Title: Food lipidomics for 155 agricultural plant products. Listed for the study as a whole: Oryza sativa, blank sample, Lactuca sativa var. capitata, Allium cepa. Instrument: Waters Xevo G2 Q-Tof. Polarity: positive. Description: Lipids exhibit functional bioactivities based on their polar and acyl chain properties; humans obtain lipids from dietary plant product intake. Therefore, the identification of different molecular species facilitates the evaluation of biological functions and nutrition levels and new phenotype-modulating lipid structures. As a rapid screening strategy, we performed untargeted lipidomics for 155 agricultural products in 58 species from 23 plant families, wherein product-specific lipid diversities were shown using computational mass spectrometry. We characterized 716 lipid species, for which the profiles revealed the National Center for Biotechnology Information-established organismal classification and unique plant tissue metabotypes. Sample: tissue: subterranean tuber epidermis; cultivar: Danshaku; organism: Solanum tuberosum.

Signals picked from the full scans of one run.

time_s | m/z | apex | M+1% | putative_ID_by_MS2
310 | 814.629 | 9.7e3 | 54 |
310 | 826.630 | 1.2e3 | - |
311 | 517.424 | 1.2e4 | 38 | C33H57O4+
312 | 654.600 | 4.0e3 | 48 |
312 | 859.631 | 1.2e3 | - |
312 | 655.599 | 1.6e3 | - |
313 | 645.595 | 1.4e3 | 37 |
313 | 780.554 | 1.3e3 | - |
314 | 558.524 | 2.0e4 | 42 | C37H68NO2+
314 | 588.537 | 1.3e3 | - |
315 | 616.577 | 3.0e3 | - |
315 | 1000.736 | 1.5e3 | 60 |
315 | 617.594 | 2.3e3 | - |
316 | 636.558 | 4.3e3 | 45 |
316 | 798.600 | 3.1e3 | - |
316 | 682.636 | 1.1e3 | - |
316 | 859.622 | 1.1e3 | 23 |
317 | 787.617 | 1.4e3 | - |
317 | 844.688 | 9.9e3 | 62 |
317 | 866.667 | 2.3e3 | - |
317 | 866.683 | 2.1e3 | - |
318 | 531.440 | 1.0e4 | 42 | C34H59O4+
318 | 714.515 | 1.4e3 | - |
318 | 1023.698 | 1.6e3 | 56 |
319 | 1018.748 | 3.0e3 | 48 |
319 | 858.625 | 2.6e3 | - |
319 | 690.511 | 1.3e3 | - |
320 | 788.612 | 1.2e3 | 28 |
320 | 603.497 | 1.1e3 | - |
321 | 857.625 | 3.0e3 | 61 |
322 | 852.673 | 3.7e4 | 60 | C53H90NO7+
323 | 395.365 | 1.2e3 | 38 |
323 | 551.506 | 1.1e3 | 45 |
323 | 841.653 | 2.1e3 | - |
324 | 829.658 | 2.0e3 | - |
324 | 612.554 | 1.1e3 | 21 |
324 | 631.530 | 4.0e3 | 45 |
325 | 828.656 | 4.3e3 | - |
325 | 827.672 | 3.0e3 | - |
325 | 666.567 | 2.3e3 | 39 |
326 | 802.658 | 2.2e3 | 58 |
326 | 815.644 | 1.6e3 | - |
326 | 758.569 | 1.6e3 | - |
326 | 826.679 | 5.2e3 | - |
326 | 179.069 | 1.7e3 | - |
326 | 828.693 | 1.3e3 | - |
326 | 848.658 | 1.1e3 | - |
326 | 976.744 | 1.1e3 | - |
326 | 840.653 | 4.1e3 | - |
326 | 638.603 | 1.2e3 | 44 |
326 | 842.660 | 1.1e3 | - |
326 | 531.439 | 6.3e3 | 37 |
326 | 668.619 | 3.3e3 | 49 |
326 | 808.677 | 1.4e3 | 30 |
327 | 782.558 | 1.1e3 | - |
328 | 1002.750 | 1.2e3 | - |
329 | 841.649 | 1.4e3 | - |
329 | 594.534 | 1.4e3 | - |
329 | 661.614 | 1.3e3 | - |
329 | 1144.109 | 1.1e3 | - |
329 | 714.514 | 1.0e3 | 45 |
329 | 572.540 | 6.8e4 | 43 | N-[2-(4-hydroxyphenyl)ethyl]triacontanamide, C38H69NO2 [M+H]+
329 | 631.603 | 9.1e3 | 29 |
329 | 630.593 | 7.9e3 | - |
329 | 602.551 | 5.0e3 | 54 |
329 | 1144.079 | 3.2e3 | 105 |
329 | 659.612 | 2.6e3 | - |
329 | 617.598 | 2.6e3 | 39 |
329 | 660.606 | 1.8e3 | - |
329 | 645.598 | 1.7e3 | - |
329 | 1068.759 | 1.2e3 | 93 |
330 | 1003.760 | 1.0e3 | - |
331 | 812.611 | 3.3e3 | - |
331 | 163.076 | 2.3e3 | - |
331 | 131.049 | 2.0e3 | - |
331 | 873.640 | 1.2e3 | - |
331 | 191.108 | 1.2e3 | - |
331 | 858.707 | 3.5e3 | 40 |
332 | 852.672 | 4.9e3 | 69 |
332 | 690.500 | 1.1e3 | 41 |
332 | 800.616 | 8.0e3 | - |
332 | 872.638 | 2.7e3 | - |
332 | 786.600 | 1.5e3 | - |
332 | 714.501 | 1.5e3 | - |
333 | 545.456 | 9.4e3 | - |
334 | 638.570 | 5.3e3 | 46 |
334 | 1032.757 | 2.2e3 | - |
334 | 782.572 | 1.1e3 | - |
334 | 801.621 | 5.1e3 | 29 |
334 | 802.648 | 1.4e3 | - |
334 | 690.507 | 1.1e3 | - |
334 | 546.463 | 3.6e3 | 21 |
334 | 873.655 | 1.5e3 | - |
335 | 147.932 | 1.1e3 | - |
336 | 872.630 | 2.3e3 | - |
338 | 603.511 | 1.1e3 | - |
338 | 828.668 | 6.1e3 | 47 |
338 | 593.598 | 4.5e3 | 39 |
338 | 816.671 | 3.7e3 | - |
338 | 859.639 | 2.9e3 | 84 |
